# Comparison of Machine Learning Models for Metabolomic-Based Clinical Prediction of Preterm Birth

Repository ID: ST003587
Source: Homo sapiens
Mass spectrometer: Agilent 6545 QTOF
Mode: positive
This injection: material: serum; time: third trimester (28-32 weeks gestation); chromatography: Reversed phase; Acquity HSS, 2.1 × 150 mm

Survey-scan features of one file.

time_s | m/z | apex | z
592 | 263.197 | 9.5e2 | -
593 | 534.336 | 4.6e3 | 2
593 | 91.504 | 3.2e3 | -
593 | 531.858 | 1.2e3 | -
594 | 271.187 | 1.9e3 | -
594 | 339.213 | 4.7e3 | 1
594 | 251.125 | 5.9e2 | -
595 | 381.223 | 9.5e2 | -
595 | 267.646 | 3.9e3 | 2
595 | 434.225 | 3.9e3 | 1
596 | 509.845 | 1.6e3 | 2
596 | 651.911 | 8.0e2 | -
596 | 673.422 | 7.3e2 | -
596 | 84.959 | 1.2e3 | -
596 | 365.192 | 7.2e2 | -
596 | 512.825 | 2.9e3 | 2
597 | 101.949 | 1.3e3 | -
597 | 315.193 | 1.0e3 | -
597 | 367.244 | 7.4e2 | -
597 | 317.208 | 9.1e2 | -
597 | 501.332 | 8.8e2 | -
597 | 310.156 | 1.3e3 | 1
597 | 280.190 | 1.1e3 | -
598 | 322.236 | 1.2e3 | -
598 | 651.409 | 1.1e3 | 1
598 | 393.157 | 7.7e2 | -
598 | 489.338 | 3.7e3 | -
598 | 299.161 | 3.5e3 | 1
598 | 161.096 | 1.2e3 | -
598 | 249.182 | 1.1e3 | -
598 | 294.205 | 9.2e2 | -
598 | 206.101 | 8.7e2 | -
598 | 194.593 | 8.4e2 | -
598 | 451.264 | 6.5e2 | -
598 | 69.994 | 3.3e3 | -
598 | 724.488 | 1.7e3 | -
598 | 185.588 | 1.7e3 | -
598 | 546.354 | 1.3e3 | 1
598 | 373.236 | 1.0e3 | -
598 | 332.221 | 7.2e2 | -
599 | 348.132 | 1.2e3 | -
599 | 215.106 | 9.9e2 | -
599 | 718.529 | 8.4e2 | 1
599 | 209.117 | 6.7e2 | -
600 | 487.832 | 1.8e3 | 2
601 | 70.991 | 1.5e3 | -
601 | 479.319 | 8.6e2 | -
601 | 629.396 | 1.7e3 | 2
602 | 476.273 | 1.4e3 | 1
602 | 331.187 | 2.3e3 | 1
602 | 495.291 | 2.0e3 | 1
602 | 269.208 | 1.5e3 | -
602 | 313.233 | 8.5e2 | -
602 | 517.335 | 6.8e2 | -
602 | 278.145 | 7.1e2 | -
602 | 427.140 | 6.2e2 | -
603 | 91.007 | 1.1e3 | -
603 | 246.623 | 9.5e2 | -
603 | 327.192 | 1.4e3 | 1
603 | 349.161 | 7.8e2 | -
603 | 235.166 | 5.9e2 | -
604 | 125.986 | 2.1e3 | -
604 | 359.218 | 7.3e2 | -
604 | 429.141 | 6.8e2 | -
604 | 607.383 | 2.4e3 | 2
604 | 329.207 | 2.3e3 | -
605 | 279.194 | 1.2e3 | -
605 | 457.306 | 8.1e2 | 2
605 | 465.819 | 1.8e3 | 2
605 | 674.502 | 7.2e2 | 1
606 | 604.905 | 7.2e2 | 2
606 | 468.799 | 3.0e3 | -
607 | 296.145 | 7.7e2 | -
607 | 595.255 | 6.0e2 | -
607 | 515.312 | 3.3e3 | 2
607 | 913.604 | 9.0e2 | -
607 | 618.245 | 7.0e2 | -
607 | 962.591 | 6.2e2 | -
608 | 104.106 | 3.1e3 | -
608 | 297.145 | 2.1e3 | 2
608 | 586.307 | 2.0e3 | 1
608 | 991.669 | 1.1e3 | 1
608 | 597.280 | 8.8e2 | -
608 | 295.642 | 7.6e2 | -
608 | 765.986 | 7.6e2 | 2
608 | 276.632 | 7.2e2 | -
608 | 583.394 | 6.4e2 | -
608 | 214.216 | 6.1e2 | -
608 | 603.297 | 2.1e3 | 1
608 | 580.290 | 1.2e3 | 1
608 | 524.298 | 9.1e2 | 2
608 | 469.300 | 9.7e2 | -
609 | 307.166 | 1.3e3 | -
609 | 445.312 | 1.1e3 | -
609 | 276.195 | 6.5e2 | -
609 | 98.984 | 4.2e3 | -
609 | 292.654 | 1.9e3 | 2
609 | 268.649 | 1.0e3 | -
609 | 312.229 | 3.8e3 | -
609 | 140.068 | 2.0e3 | -
